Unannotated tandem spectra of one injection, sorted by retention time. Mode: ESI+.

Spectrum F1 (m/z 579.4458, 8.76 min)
Product m/z	rel_int
301.2091	100
302.2130	28
303.2167	5

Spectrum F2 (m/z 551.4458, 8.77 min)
Product m/z	rel_int
295.1943	100
313.2031	90
371.1062	60
404.3454	51
537.2249	44
181.0993	33
413.3499	32
331.2110	29
276.2166	28
541.7885	28
413.8390	28
235.0811	27
259.2486	27
355.0588	27

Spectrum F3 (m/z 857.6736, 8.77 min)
Product m/z	rel_int
301.2110	100
302.2122	17
579.4179	8
303.2107	6
602.4548	4

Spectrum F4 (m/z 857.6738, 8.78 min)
Product m/z	rel_int
301.2098	100
302.2124	16
579.4234	9
231.1128	7
213.1320	7
124.9622	6
159.0060	6
220.1005	6
517.4869	6
638.3076	5
279.1819	5
461.2422	5
145.0201	5
181.0860	5

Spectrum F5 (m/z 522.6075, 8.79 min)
Product m/z	rel_int
503.3148	100
392.1834	79
470.2190	79
270.3064	72
455.2713	67
519.2558	65
478.3242	64
107.0874	61
502.3861	61
520.5097	60
318.8699	57
507.5294	57
210.0921	53
519.3267	53

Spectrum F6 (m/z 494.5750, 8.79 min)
Product m/z	rel_int
491.3349	100
491.3661	99
431.1598	94
363.2704	79
242.2854	77
309.2692	75
321.2341	69
453.7922	69
130.1726	68
444.3071	61
462.2986	60
309.1817	58
455.3005	58
198.0777	56

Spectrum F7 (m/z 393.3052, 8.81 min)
Product m/z	rel_int
261.2156	100
313.1641	86
391.2821	49
331.1772	46
262.2185	28
375.2868	27
311.1732	26
354.1915	26
314.1721	18
349.1799	17
355.1970	17
263.1587	17
372.1971	16
351.2866	16

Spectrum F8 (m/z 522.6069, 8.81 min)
Product m/z	rel_int
270.3104	100
417.2425	85
140.0683	74
151.1083	62
435.1921	60
178.1148	58
388.2637	58
333.2337	57
484.3459	52
501.2672	52
320.2291	51
520.0029	51
438.7660	49
519.3388	49

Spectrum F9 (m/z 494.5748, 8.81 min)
Product m/z	rel_int
314.2101	100
243.2065	92
372.4586	92
239.2375	87
109.0967	81
179.0750	79
342.0877	79
138.1037	76
270.3164	75
492.3550	73
209.2017	71
391.2460	71
429.1555	71
492.2951	71

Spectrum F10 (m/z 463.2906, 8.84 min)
Product m/z	rel_int
463.2877	100
461.3146	67
134.0984	51
400.7350	46
461.0880	46
247.1610	44
341.2596	42
181.0002	40
177.0934	38
237.0811	38
461.4086	37
313.2967	36
245.1750	35
395.2873	34

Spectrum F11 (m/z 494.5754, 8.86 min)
Product m/z	rel_int
332.2849	100
351.2454	70
295.1911	68
492.3118	68
270.3199	63
176.1386	60
318.7419	59
288.9184	57
332.7758	56
456.3012	55
213.1116	54
340.7966	53
366.2733	53
162.1357	52

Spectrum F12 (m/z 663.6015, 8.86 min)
Product m/z	rel_int
335.2910	100
351.2845	58
336.2945	25
352.2910	19
333.2412	9
194.1449	7
496.9348	7
331.2708	6
340.2855	5
661.4438	5
625.4771	4
329.1731	4
332.2827	4
308.9857	4

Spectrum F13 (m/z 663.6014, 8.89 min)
Product m/z	rel_int
351.2856	100
335.2902	91
336.2938	38
352.2934	12
303.2700	10
661.4348	10
337.3002	9
293.2691	8
258.0548	8
506.3462	8
250.0890	8
154.1151	7
327.2174	7
351.2500	7

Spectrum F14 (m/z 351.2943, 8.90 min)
Product m/z	rel_int
303.2646	100
349.1840	85
349.2662	39
302.2560	32
293.2839	30
294.2857	17
303.2996	15
109.1016	14
231.1672	13
259.2048	12
97.0666	10
125.1316	10
304.2692	10
310.3101	10

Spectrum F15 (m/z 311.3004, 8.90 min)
Product m/z	rel_int
267.2681	100
109.1008	66
95.0865	59
249.2530	57
293.2814	52
111.1178	46
123.1159	46
151.1434	43
97.0626	42
149.1292	41
135.1163	38
275.2759	37
309.1276	34
165.1694	27

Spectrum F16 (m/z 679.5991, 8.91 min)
Product m/z	rel_int
351.2875	100
352.2904	31
303.2661	10

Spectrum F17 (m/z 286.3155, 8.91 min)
Product m/z	rel_int
284.2935	100
268.3013	7
141.1115	5
182.1619	5
210.1924	5
266.2758	5
102.0869	4
163.1590	4
221.0882	4
116.1077	4
271.2385	4

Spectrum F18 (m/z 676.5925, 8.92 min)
Product m/z	rel_int
351.2845	100
352.2871	39
673.4581	13
347.1091	10
350.2793	10
674.4259	9
511.2569	9
259.2094	8
209.0753	8
353.2920	7
189.1255	7
177.0912	6
339.2228	6
327.2207	6

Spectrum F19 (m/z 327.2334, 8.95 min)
Product m/z	rel_int
284.2915	100
248.2437	53
266.2532	33
285.3041	31
135.1157	26
215.0275	23
325.1587	21
177.1595	21
95.0881	20
209.1927	19
150.1462	19
281.8951	19
205.2020	18
284.2643	18

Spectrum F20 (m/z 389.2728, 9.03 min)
Product m/z	rel_int
329.2437	100
330.2492	17
327.2341	7
226.1718	7
267.2740	7
345.9867	7
372.2443	7
131.0920	6
371.2323	6
307.2502	6
145.0972	6
387.3043	6
366.1981	6
177.1205	5

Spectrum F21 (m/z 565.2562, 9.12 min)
Product m/z	rel_int
521.2562	100
503.2446	77
453.2171	74
493.2533	62
420.2226	58
421.2384	53
522.2566	51
505.2169	45
563.3870	44
537.2504	44
562.3922	43
362.9255	42
158.9615	40
504.2452	40

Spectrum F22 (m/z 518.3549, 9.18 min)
Product m/z	rel_int
474.4546	100
311.2119	86
170.9894	77
351.2821	76
420.2965	73
145.1067	72
472.3025	70
250.1935	69
222.0600	62
232.1219	61
270.3202	61
221.0674	59
451.2697	59
208.0578	55

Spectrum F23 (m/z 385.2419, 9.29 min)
Product m/z	rel_int
315.2297	100
316.2307	76
307.2223	44
383.3005	38
353.2179	35
383.2285	34
164.1391	33
274.0317	32
295.1984	30
368.3144	28
245.0725	28
289.0854	28
144.1038	27
371.2207	27

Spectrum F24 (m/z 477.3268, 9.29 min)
Product m/z	rel_int
417.2912	100
357.2831	44
48.9953	38
474.3187	36
197.0037	34
409.1985	33
475.3563	29
260.1182	28
231.0798	25
163.1538	24
200.0688	24
307.3091	23
398.1699	23
183.1328	23

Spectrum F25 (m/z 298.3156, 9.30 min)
Product m/z	rel_int
256.2621	100
257.2671	29
263.2929	11
137.1312	6
134.0640	5
191.0929	5
257.1447	5
123.1159	5
199.1662	5
239.2500	5
116.1055	5
181.9846	5
184.8850	4
285.9065	4

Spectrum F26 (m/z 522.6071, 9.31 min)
Product m/z	rel_int
479.2688	100
520.5814	63
480.2713	41
189.0873	40
455.2573	39
270.3143	32
456.3324	25
273.0215	25
165.0893	23
190.0711	23
486.3025	23
520.3312	23
258.1323	22
503.3002	22

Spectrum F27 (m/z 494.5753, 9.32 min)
Product m/z	rel_int
226.9563	100
492.3119	55
203.0814	54
453.3738	53
488.2971	51
285.0359	49
430.3158	48
453.7849	48
378.6770	47
427.3030	47
478.3472	47
301.1616	46
410.7547	46
487.5146	45

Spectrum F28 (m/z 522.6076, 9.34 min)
Product m/z	rel_int
480.2689	100
479.2620	77
303.2644	53
270.3148	44
304.2742	41
385.2502	31
243.1322	29
520.5793	29
211.0961	28
520.2850	27
498.4820	27
169.0507	26
179.0671	26
195.1031	26

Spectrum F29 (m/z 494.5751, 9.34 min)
Product m/z	rel_int
463.2709	100
161.1264	96
226.9467	91
385.2306	85
206.0529	82
285.1128	82
365.8092	82
425.2314	82
133.0910	80
473.3581	78
245.0882	76
273.1001	76
362.9371	76
491.3446	75

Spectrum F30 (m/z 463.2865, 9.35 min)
Product m/z	rel_int
463.2804	100
223.0694	41
350.8940	38
199.0960	34
389.2254	33
192.0378	32
460.7812	32
385.2368	31
461.3232	31
327.2229	29
226.2494	29
129.9798	28
382.3181	27
407.2924	27

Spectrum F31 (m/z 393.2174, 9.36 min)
Product m/z	rel_int
329.3718	100
391.1159	98
227.1661	94
353.2762	94
186.1317	91
309.2132	89
329.1731	89
352.2967	89
331.2600	85
377.3178	81
196.1189	79
269.2259	79
391.3082	79
159.1164	77

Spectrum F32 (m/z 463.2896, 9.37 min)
Product m/z	rel_int
265.0945	100
461.2817	92
419.2435	77
142.0586	73
214.2550	72
461.2414	69
252.0791	68
327.2657	63
187.0561	60
380.2035	60
393.2081	60
447.3285	60
270.3046	59
452.7837	57

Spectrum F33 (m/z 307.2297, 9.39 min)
Product m/z	rel_int
305.1559	100
301.1335	8
171.1298	7
239.2161	7
258.8582	7
205.0058	6
305.2042	6
291.2687	6
305.2455	6
175.0918	6
177.9582	6
242.9150	6
268.2539	5
154.8946	5

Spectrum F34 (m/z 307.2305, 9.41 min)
Product m/z	rel_int
305.1560	100
305.2419	11
252.8793	8
128.9539	7
216.8999	7
275.1297	7
242.0780	6
305.0070	6
149.1330	6
149.0164	6
292.0163	6
113.0653	5
165.1248	5
261.0980	5

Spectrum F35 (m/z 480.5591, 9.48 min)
Product m/z	rel_int
439.3193	100
440.3182	35
411.7028	27
478.2715	26
95.0923	25
146.0865	25
455.9409	24
188.0988	24
353.1908	22
234.2128	22
237.1521	21
421.3743	20
169.1958	19
475.3003	19

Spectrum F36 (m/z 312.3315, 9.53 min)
Product m/z	rel_int
310.3104	100
310.2798	61
186.1863	58
111.1162	57
256.8575	55
262.9345	52
126.1398	51
267.1435	51
183.2136	49
277.1573	49
184.8579	48
139.9506	47
265.2536	47
213.1061	45

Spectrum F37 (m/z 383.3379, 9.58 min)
Product m/z	rel_int
367.3357	100
289.2497	62
365.3183	61
159.1140	53
271.2394	34
253.1895	31
147.1142	27
145.1042	25
149.1319	25
173.1332	24
229.1635	23
125.1275	22
95.0842	20
177.1273	20

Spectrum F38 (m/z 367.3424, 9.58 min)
Product m/z	rel_int
145.1008	100
147.1180	94
159.1176	91
247.2419	67
133.1016	61
157.1010	55
149.1309	52
123.1164	45
219.2265	38
301.2935	38
185.1289	36
193.1959	35
273.2689	33
128.0655	33

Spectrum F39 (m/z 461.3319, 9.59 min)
Product m/z	rel_int
249.1515	100
395.2182	73
159.1172	56
243.1424	56
393.2393	54
238.0118	52
425.2863	52
107.0900	48
171.0784	44
128.0610	43
207.0005	43
390.3743	43
225.8822	42
276.0594	42

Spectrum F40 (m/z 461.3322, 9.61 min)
Product m/z	rel_int
226.9534	100
393.2120	79
149.0970	61
447.3301	58
385.2354	54
365.3458	53
189.0793	52
385.2940	50
402.2361	48
459.2924	46
428.2337	44
443.2269	44
288.1833	42
196.9706	41

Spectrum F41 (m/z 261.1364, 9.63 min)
Product m/z	rel_int
259.0747	100
123.1135	69
259.1039	68
258.2836	63
166.9995	53
259.2059	53
219.1154	51

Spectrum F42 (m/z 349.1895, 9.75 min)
Product m/z	rel_int
172.1182	100
168.8723	90
241.1595	87
311.1206	83
347.2538	79
254.9538	77
345.2391	75
220.9344	73
347.1343	71
347.2019	71

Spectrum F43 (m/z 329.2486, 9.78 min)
Product m/z	rel_int
286.2799	100
285.2734	38
102.1271	23
265.1790	22
245.1847	21
327.1364	21
177.8653	20
201.0384	20
109.1050	19
250.2562	19
268.2738	18
236.2394	18
244.2351	17
155.1771	16

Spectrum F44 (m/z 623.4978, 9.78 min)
Product m/z	rel_int
433.3272	100
475.3372	93
447.3555	91
620.4102	91
391.2838	78
447.3898	73
452.3457	64
406.3529	62
237.1488	61
451.3408	59
337.2350	56
221.1561	55
223.0574	55
621.4324	55

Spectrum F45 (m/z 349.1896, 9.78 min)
Product m/z	rel_int
347.1387	100
139.0080	96
237.1304	96
178.9978	90
307.2497	88
160.1325	80
207.0283	71
346.3001	71
347.1814	49

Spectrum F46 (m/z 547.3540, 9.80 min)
Product m/z	rel_int
481.2585	100
468.3560	81
510.3439	76
545.3762	69
545.3456	47
231.1095	40
411.1202	37
184.1195	35
347.2082	35
527.4307	35
330.2461	34
379.3265	34
194.0615	33
378.9079	33

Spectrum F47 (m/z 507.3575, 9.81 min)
Product m/z	rel_int
358.2874	100
485.4156	97
433.2379	87
505.3471	86
437.2334	71
463.3142	68
491.2507	64
165.0119	63
269.1700	63
455.8885	63
155.0751	60
217.1251	60
243.1750	60
487.3149	60

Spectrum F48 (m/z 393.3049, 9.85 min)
Product m/z	rel_int
303.2610	100
391.6879	15
189.1306	13
358.9145	13
236.0502	12
151.0288	12
352.7686	12
136.0232	12
275.2261	12
350.3479	11
391.2919	11
156.0712	11
344.7847	11
345.2763	11

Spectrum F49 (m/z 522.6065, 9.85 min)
Product m/z	rel_int
270.3113	100
520.5765	63
166.9665	40
488.3147	35
252.8862	31
217.1172	30
350.2461	28
271.3109	28
390.2751	28
371.1585	27
173.0151	27
488.8470	27
165.0842	26
266.1429	26

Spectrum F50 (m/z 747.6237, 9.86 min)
Product m/z	rel_int
393.2963	100
377.3003	75
394.3011	23
303.2672	15
378.3042	15
379.3083	6
745.4338	6
197.1353	5
349.8923	4
199.0794	4
163.1236	4
569.2778	4

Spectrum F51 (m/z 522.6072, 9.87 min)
Product m/z	rel_int
270.3159	100
109.0989	69
127.1568	57
426.3487	57
520.5760	56
198.1004	47
322.2128	45
393.3160	45
453.1657	45
307.2933	44
519.2277	42
203.1407	42
205.1997	42
520.2169	42

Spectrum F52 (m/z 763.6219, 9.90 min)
Product m/z	rel_int
393.2951	100
394.3007	29
303.2644	13
395.3039	12
226.9461	8
125.0246	6
304.2693	5
151.0374	4
302.2621	4

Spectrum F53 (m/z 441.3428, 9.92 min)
Product m/z	rel_int
438.2364	100
427.3626	54
226.9552	54
306.8939	53
439.3422	50
275.1133	49
229.2046	46
165.0948	46
175.0153	46
188.7723	43
315.0998	43
308.8880	42
358.6725	41
392.3419	40

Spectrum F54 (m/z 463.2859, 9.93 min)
Product m/z	rel_int
415.2774	100
463.2901	58
393.2958	39
416.2841	35
151.0358	22
417.2876	15
393.2011	15
394.2960	15
261.1334	14
199.0987	13
137.1371	12
437.2290	12
246.9548	12
373.2504	12

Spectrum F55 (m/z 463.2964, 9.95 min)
Product m/z	rel_int
415.2781	100
393.2938	39
463.2931	19
416.2821	17
104.9925	13
394.2979	11
177.1150	7
373.2162	7
447.2451	7
151.0350	7
157.1420	7
402.4149	6
177.0912	6
411.7552	6

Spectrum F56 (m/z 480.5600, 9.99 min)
Product m/z	rel_int
441.3307	100
478.3095	91
266.0983	77
123.1142	76
267.2032	74
228.2847	72
477.3549	72
345.1664	67
463.3930	67
444.3012	64
359.0739	63
109.0619	62
400.2475	62
478.2280	62

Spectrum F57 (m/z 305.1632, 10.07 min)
Product m/z	rel_int
207.0686	100
158.9712	93
280.1710	89
286.1390	80
284.6865	73
167.1131	65
174.1320	64
303.1038	55

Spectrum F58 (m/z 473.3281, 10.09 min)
Product m/z	rel_int
305.1292	100
417.2554	94
249.0653	73
361.1932	67
362.1942	53
418.2555	36
306.1322	18
250.0684	11
248.7292	9
406.2339	9
68.9764	9
244.8397	9
116.0565	9
263.2744	9

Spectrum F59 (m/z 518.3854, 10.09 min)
Product m/z	rel_int
473.3182	100
361.1918	48
474.3218	34
305.1302	34
306.1311	15
362.1949	15
417.2553	13
475.3221	8
249.0667	8
451.3746	8
485.2866	8
419.2672	8
363.1970	7
503.3095	6

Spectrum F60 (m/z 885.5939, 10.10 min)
Product m/z	rel_int
495.2999	100
413.2632	37
496.3001	33
885.5859	11
410.4732	11
226.9510	10
494.5596	10
411.4722	8
497.3081	6
301.1425	5
414.2657	4
496.5848	4
495.5655	4

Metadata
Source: Cyanobacteria
Acquired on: maXis
Preparation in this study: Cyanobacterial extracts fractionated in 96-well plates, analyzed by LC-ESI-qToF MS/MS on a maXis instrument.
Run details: method: LC-ESI-qToF MS/MS, maXis
Study: Cyanobacteria
Accession: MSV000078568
